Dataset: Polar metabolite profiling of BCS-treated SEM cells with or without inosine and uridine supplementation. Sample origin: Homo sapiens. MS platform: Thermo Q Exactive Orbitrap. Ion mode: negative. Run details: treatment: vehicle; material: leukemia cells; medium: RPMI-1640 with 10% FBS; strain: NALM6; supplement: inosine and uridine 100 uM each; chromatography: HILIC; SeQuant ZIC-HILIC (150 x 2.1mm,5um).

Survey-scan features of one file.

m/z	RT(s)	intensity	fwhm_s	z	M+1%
127.899	5	2.7e4	7	-	-
89.024	6	4.9e5	7	-	-
371.974	6	3.1e4	13	-	-
141.022	7	3.4e4	18	-	-
127.041	7	2.7e4	6	-	-
173.830	9	4.1e4	29	-	-
219.176	10	3.7e5	17	-	-
364.359	11	2.9e4	9	-	-
92.026	11	2.9e4	19	-	-
269.101	12	3.2e4	19	-	-
114.937	12	2.9e4	11	-	-
257.240	12	2.8e4	12	-	-
163.114	13	4.9e5	15	1	11
297.917	13	3.2e4	81	-	-
170.029	13	3.1e4	19	-	-
149.098	13	2.9e4	13	-	-
248.080	13	2.5e4	6	-	-
249.977	15	4.4e4	14	-	-
346.872	15	2.8e4	13	-	-
494.890	15	2.5e4	41	-	-
89.024	16	5.2e5	19	-	-
189.005	17	2.9e4	13	-	-
125.902	18	3.6e4	25	-	-
365.975	18	3.1e4	26	-	-
124.053	18	2.8e4	14	-	-
530.465	19	3.3e4	96	-	-
288.949	19	2.9e4	13	-	-
114.937	19	2.8e4	7	-	-
224.057	19	2.5e4	12	-	-
128.037	22	8.2e5	24	-	-
163.063	22	3.6e4	7	-	-
190.037	22	3.0e4	62	-	-
148.053	22	2.5e4	13	-	-
293.139	23	2.5e4	10	-	-
135.058	26	2.8e4	26	-	-
190.016	26	2.5e4	21	-	-
208.986	28	2.5e4	32	-	-
141.022	29	5.4e4	23	-	-
199.098	29	3.3e4	29	-	-
197.980	30	2.9e4	20	-	-
694.960	30	2.6e4	76	-	-
380.906	31	3.2e4	97	-	-
143.036	31	2.5e4	32	-	-
198.987	32	2.6e4	85	-	-
430.973	34	2.5e4	7	-	-
394.938	35	3.6e4	18	-	-
279.233	35	3.0e4	44	-	-
219.042	35	2.5e4	29	-	-
488.962	36	2.7e4	43	-	-
196.026	36	2.5e4	13	-	-
155.019	36	2.5e4	29	-	-
89.024	37	4.9e5	12	-	-
127.041	37	2.5e4	14	-	-
128.037	38	7.4e5	10	-	-
333.019	38	3.0e4	24	-	-
438.966	38	2.7e4	23	-	-
112.989	40	1.3e5	18	-	-
309.916	40	3.1e4	34	-	-
201.114	40	2.8e4	53	-	-
257.212	40	2.8e4	33	-	-
206.047	40	2.7e4	23	-	-
224.057	40	2.6e4	13	-	-
141.022	41	3.9e4	13	-	-
148.053	41	3.3e4	10	-	-
197.997	41	3.2e4	17	-	-
371.974	41	2.7e4	17	-	-
341.206	42	2.8e4	23	-	-
139.011	43	3.4e4	17	-	-
106.042	44	2.1e5	14	-	-
107.037	44	3.4e4	11	-	-
95.025	44	3.1e4	39	-	-
288.950	44	2.5e4	31	-	-
309.101	46	2.9e4	36	-	-
248.080	46	2.8e4	29	-	-
84.951	46	2.7e4	48	-	-
112.989	47	1.3e5	14	-	-
126.987	48	3.0e4	73	-	-
270.207	48	2.6e4	23	-	-
170.981	48	2.6e4	30	-	-
105.990	49	2.6e4	65	-	-
500.151	49	2.5e4	25	-	-
142.016	50	3.1e4	42	-	-
141.022	53	3.7e4	17	-	-
127.053	53	2.8e4	18	-	-
189.005	53	2.8e4	22	-	-
238.128	54	2.9e4	17	-	-
128.037	55	7.7e5	17	-	-
155.019	55	3.1e4	30	-	-
850.614	55	3.0e4	16	-	-
219.042	55	2.8e4	13	-	-
322.004	55	2.7e4	23	-	-
745.561	55	2.6e4	19	-	-
120.058	56	4.4e4	23	-	-
148.053	56	3.4e4	14	-	-
118.042	56	2.9e4	12	-	-
201.078	56	2.8e4	29	-	-
136.053	56	2.7e4	10	-	-
295.885	56	2.6e4	16	-	-
197.997	59	3.0e4	22	-	-
94.984	59	2.7e4	25	-	-
145.088	59	2.6e4	39	-	-
313.238	59	2.5e4	38	-	-
152.048	59	2.5e4	11	-	-
396.970	60	1.0e5	37	-	-
139.011	60	3.6e4	10	-	-
187.135	60	3.5e4	42	-	-
260.918	60	3.1e4	43	-	-
438.966	61	3.0e4	39	-	-
171.001	61	2.6e4	60	-	-
159.104	62	3.5e4	83	-	-
128.012	64	3.2e4	41	-	-
208.986	64	2.7e4	26	-	-
257.212	65	2.6e4	7	-	-
112.989	66	1.3e5	18	-	-
139.977	66	2.5e4	20	-	-
128.037	67	6.8e5	7	-	-
147.021	67	3.2e4	68	-	-
112.000	67	2.9e4	43	-	-
143.036	67	2.7e4	39	-	-
168.083	67	2.5e4	39	-	-
138.021	68	6.7e5	11	-	-
139.011	68	3.1e4	25	-	-
163.063	70	3.4e4	34	-	-
215.129	70	2.7e4	17	-	-
214.000	70	2.5e4	7	-	-
394.944	71	3.4e4	24	-	-
108.005	71	2.6e4	13	-	-
241.145	71	2.6e4	63	-	-
128.037	72	6.8e5	7	-	-
170.981	72	3.4e4	12	-	-
216.993	72	2.6e4	72	-	-
115.008	72	2.6e4	16	-	-
194.047	72	2.5e4	26	-	-
792.544	72	2.5e4	35	-	-
488.962	73	3.0e4	17	-	-
227.166	74	3.3e4	67	-	-
164.985	76	2.6e4	35	-	-
79.957	76	2.5e4	38	-	-
89.024	77	4.5e5	35	-	-
201.078	77	3.0e4	31	-	-
127.053	77	2.8e4	14	-	-
138.021	78	6.5e5	8	-	-
279.233	78	4.7e4	17	-	-
169.088	78	2.8e4	17	-	-
219.042	78	2.6e4	11	-	-
211.984	78	2.6e4	29	-	-
430.973	78	2.6e4	36	-	-
313.238	78	2.5e4	26	-	-
120.058	79	3.6e4	32	-	-
337.184	79	3.3e4	17	-	-
128.037	80	7.0e5	7	-	-
141.022	80	4.8e4	26	-	-
112.989	81	1.5e5	7	-	-
167.018	81	4.7e4	66	-	-
112.000	81	2.9e4	7	-	-
197.997	81	2.7e4	29	-	-
77.970	81	2.5e4	5	-	-
260.918	83	2.8e4	16	-	-
184.962	83	2.7e4	29	-	-
270.134	83	2.5e4	12	-	-
349.205	84	3.5e4	68	-	-
395.000	84	2.5e4	14	-	-
309.101	85	3.0e4	47	-	-
139.011	86	3.5e4	20	-	-
229.145	87	3.2e4	11	-	-
217.977	87	3.1e4	65	-	-
135.046	87	3.0e4	35	-	-
179.996	87	2.7e4	50	-	-
138.021	90	6.8e5	14	-	-
217.043	90	5.0e4	54	-	-
200.003	90	3.6e4	77	-	-
152.048	90	3.4e4	13	-	-
169.989	91	3.3e4	59	-	-
128.037	92	6.7e5	11	-	-
341.206	92	3.6e4	50	-	-
394.944	92	3.4e4	17	-	-
106.042	93	4.0e5	5	-	-
83.025	93	1.4e5	12	-	-
186.114	93	5.8e4	72	-	-
95.025	93	4.6e4	20	-	-
92.026	93	4.3e4	36	-	-
110.037	93	3.8e4	28	-	-
190.017	93	3.2e4	57	-	-
850.614	93	2.8e4	17	-	-
279.233	93	2.7e4	17	-	-
118.043	93	2.6e4	10	-	-
111.058	93	2.6e4	10	-	-
211.098	93	2.5e4	30	-	-
398.957	95	3.6e4	17	-	-
283.191	95	3.3e4	51	-	-
237.077	95	3.2e4	71	-	-
873.675	95	2.6e4	16	-	-
208.986	95	2.5e4	8	-	-
396.970	96	1.1e5	32	-	-
288.975	96	3.9e4	30	-	-
130.994	96	2.8e4	13	-	-
131.073	97	4.2e4	71	-	-
309.173	97	3.8e4	69	-	-
142.016	97	3.3e4	30	-	-
147.021	97	2.8e4	8	-	-
107.037	99	8.9e4	12	-	-
132.058	99	8.8e4	5	-	-
148.053	99	7.6e4	13	-	-
134.037	99	6.2e4	35	-	-
136.053	99	5.9e4	11	-	-
163.063	99	4.3e4	25	-	-
97.041	99	3.9e4	37	-	-
124.053	99	3.7e4	61	-	-
157.052	99	3.3e4	81	-	-
169.027	99	2.5e4	17	-	-
124.005	101	4.0e4	65	-	-
257.240	101	3.2e4	77	-	-
169.088	101	2.5e4	17	-	-
112.989	102	1.3e5	13	-	-
458.909	102	4.9e4	22	-	-
141.022	102	4.8e4	19	-	-
299.149	102	3.7e4	88	-	-
790.941	103	5.9e4	48	1	45
394.938	103	4.8e4	63	-	-
197.098	103	2.5e4	42	-	-
707.143	104	9.3e4	7	-	-
410.996	104	5.1e4	6	-	-
173.047	104	3.0e4	56	-	-
332.174	105	7.6e4	6	-	-
438.966	105	3.5e4	13	-	-
819.522	107	2.7e5	9	-	-
596.962	107	1.2e5	5	-	-
839.568	107	6.1e4	5	-	-
98.509	107	5.5e4	5	-	-
719.489	107	5.3e4	5	-	-
654.304	108	7.9e5	12	1	31
786.533	108	6.5e5	27	-	-
89.024	108	5.1e5	94	-	-
837.552	108	3.0e5	7	-	-
615.026	108	2.0e5	3	-	-
818.972	108	1.9e5	5	-	-
534.301	108	1.8e5	6	-	-
243.180	108	1.2e5	62	-	-
863.569	109	9.5e5	22	-	-
760.518	109	6.8e5	27	1	45
883.539	109	6.7e5	9	1	74
484.305	109	5.1e5	7	-	-
861.555	110	1.0e6	22	-	-
747.520	110	9.5e5	22	-	-
834.531	110	5.7e5	16	-	-
764.528	110	3.7e5	9	-	-
138.987	110	3.5e5	48	-	-
812.548	110	3.4e5	10	1	58
750.548	110	3.2e5	6	-	-
848.607	111	1.1e6	37	-	-
789.552	111	8.1e5	24	1	33
284.260	111	5.5e5	8	-	-
766.544	112	1.1e6	37	1	51
289.024	112	4.9e5	5	-	-
773.538	112	4.2e5	12	-	-
774.542	112	3.5e5	9	-	-
108.003	112	3.3e5	6	-	-
846.592	114	1.7e6	33	1	41
151.982	114	1.6e6	6	-	-
821.578	114	1.4e6	36	-	-
423.043	114	7.1e5	7	-	-
836.548	114	6.5e5	21	-	-
281.248	114	6.4e5	13	-	-
422.769	114	6.3e5	6	-	-
298.156	114	2.5e5	9	-	-
818.559	115	1.1e6	11	-	-
365.990	115	8.2e5	14	-	-
530.035	115	8.2e5	14	-	-
722.516	115	6.7e5	21	-	-
265.148	115	6.6e5	25	-	-
748.529	115	6.5e5	15	-	-
106.996	115	6.4e5	8	-	-
787.536	115	4.0e5	14	-	-
794.555	115	3.9e5	10	-	-
716.527	115	3.2e5	9	-	-
251.096	116	1.2e6	18	-	-
279.160	116	8.7e5	8	-	-
675.102	116	5.6e5	18	-	-
85.004	116	4.5e5	7	-	-
792.543	117	1.4e6	32	-	-
835.537	117	7.4e5	26	-	-
764.567	117	5.3e5	10	-	-
438.991	117	4.3e5	10	-	-
374.245	118	1.9e6	28	-	-
378.804	119	9.3e5	7	-	-
379.203	119	9.1e5	10	-	-
277.991	119	5.4e5	22	-	-
94.995	119	4.6e5	11	-	-
153.990	119	4.3e5	10	-	-
259.984	120	1.8e6	34	-	-
305.019	120	1.4e6	18	-	-
105.752	120	1.4e6	26	-	-
290.990	120	1.3e6	16	-	-
336.012	120	1.2e6	15	-	-
108.004	120	8.7e5	10	-	-
793.547	120	7.9e5	23	-	-
150.016	120	7.0e5	19	-	-
363.978	120	6.9e5	19	-	-
248.080	120	6.3e5	28	-	-
154.964	120	5.8e5	13	-	-
214.001	120	5.7e5	19	-	-
819.561	120	5.4e5	14	-	-
278.983	120	4.8e5	18	-	-
94.335	120	4.8e5	25	-	-
227.998	120	4.7e5	28	-	-
382.998	122	1.4e6	14	-	-
179.018	122	1.3e6	8	-	-
185.970	122	1.2e6	14	-	-
210.041	122	1.1e6	21	-	-
321.001	122	6.8e5	17	-	-
182.029	122	6.4e5	17	-	-
94.336	122	5.9e5	15	-	-
106.996	122	5.3e5	9	-	-
340.203	122	5.2e5	36	-	-
168.967	123	1.8e6	15	-	-
151.982	123	1.7e6	24	-	-
422.767	123	1.4e6	8	-	-
878.976	123	1.4e6	18	1	38
749.192	123	1.2e6	30	-	-
257.989	123	1.2e6	15	-	-
735.174	123	1.2e6	17	-	-
94.753	123	1.2e6	26	-	-
423.231	123	1.2e6	21	-	-
379.208	123	1.1e6	17	-	-
763.565	123	1.0e6	19	-	-
334.001	123	8.8e5	14	-	-
868.987	123	7.8e5	17	-	-
225.011	123	6.9e5	22	-	-
366.982	123	6.6e5	22	-	-
391.023	123	6.3e5	17	-	-
721.159	123	6.3e5	9	-	-
763.208	123	6.2e5	21	-	-
416.947	123	5.7e5	24	-	-
815.032	123	5.6e5	17	-	-
288.016	123	5.5e5	30	-	-
394.006	123	5.0e5	31	-	-
485.992	123	4.9e5	29	-	-
844.576	123	4.5e5	25	-	-
849.609	123	3.9e5	20	-	-
94.337	123	3.6e5	34	-	-
152.986	124	1.9e6	24	-	-
124.000	124	1.7e6	26	-	-
547.962	124	1.4e6	14	-	-
318.998	124	1.3e6	21	-	-
426.987	124	1.3e6	26	-	-
337.012	124	1.0e6	16	-	-
135.987	124	9.6e5	11	-	-
353.975	124	8.2e5	14	-	-
375.249	124	6.2e5	31	-	-
229.986	124	5.9e5	25	-	-
269.131	124	5.3e5	29	-	-
822.581	124	5.2e5	18	-	-
230.995	124	4.9e5	19	-	-
549.959	125	7.1e5	6	-	-
199.171	126	8.6e5	18	-	-
506.978	126	8.0e5	32	-	-
498.289	126	6.5e5	21	-	-
422.941	126	5.3e5	13	-	-
171.140	127	1.3e6	16	-	-
316.011	127	6.2e5	26	-	-
378.959	127	5.1e5	11	-	-
279.160	127	4.9e5	23	-	-
448.306	128	5.7e5	11	-	-
76.970	128	4.8e5	49	-	-
192.050	130	1.7e6	16	-	-
258.008	130	1.5e6	16	-	-
682.014	130	9.4e5	25	-	-
205.160	130	8.2e5	11	-	-
269.139	130	5.5e5	7	-	-
106.996	130	5.2e5	10	-	-
750.195	130	5.1e5	22	-	-
761.422	130	4.6e5	10	-	-
333.091	131	1.7e6	14	1	20
80.965	131	1.5e6	70	-	-
221.082	131	6.2e5	13	-	-
289.102	131	5.5e5	14	-	-
212.076	132	1.4e6	31	-	-
585.314	132	3.9e5	16	-	-
96.970	132	3.5e5	20	-	-
228.023	133	8.8e5	18	-	-
274.003	133	8.5e5	33	-	-
438.991	133	8.4e5	22	-	-
422.949	133	4.6e5	7	-	-
236.039	133	3.6e5	10	-	-
836.547	133	3.2e5	9	-	-
135.031	134	1.5e6	5	-	-
379.039	134	1.0e6	13	-	-
281.248	134	4.6e5	20	-	-
819.561	134	4.3e5	17	-	-
822.581	134	3.8e5	7	-	-
94.995	134	2.8e5	10	-	-
129.093	135	1.6e6	13	-	-
171.104	135	1.1e6	15	-	-
241.085	135	4.9e5	5	-	-
629.341	135	3.9e5	11	-	-
85.004	135	3.6e5	28	-	-
350.015	136	7.4e5	18	-	-
165.042	136	7.0e5	18	-	-
258.171	136	5.5e5	20	-	-
154.997	136	4.6e5	10	-	-
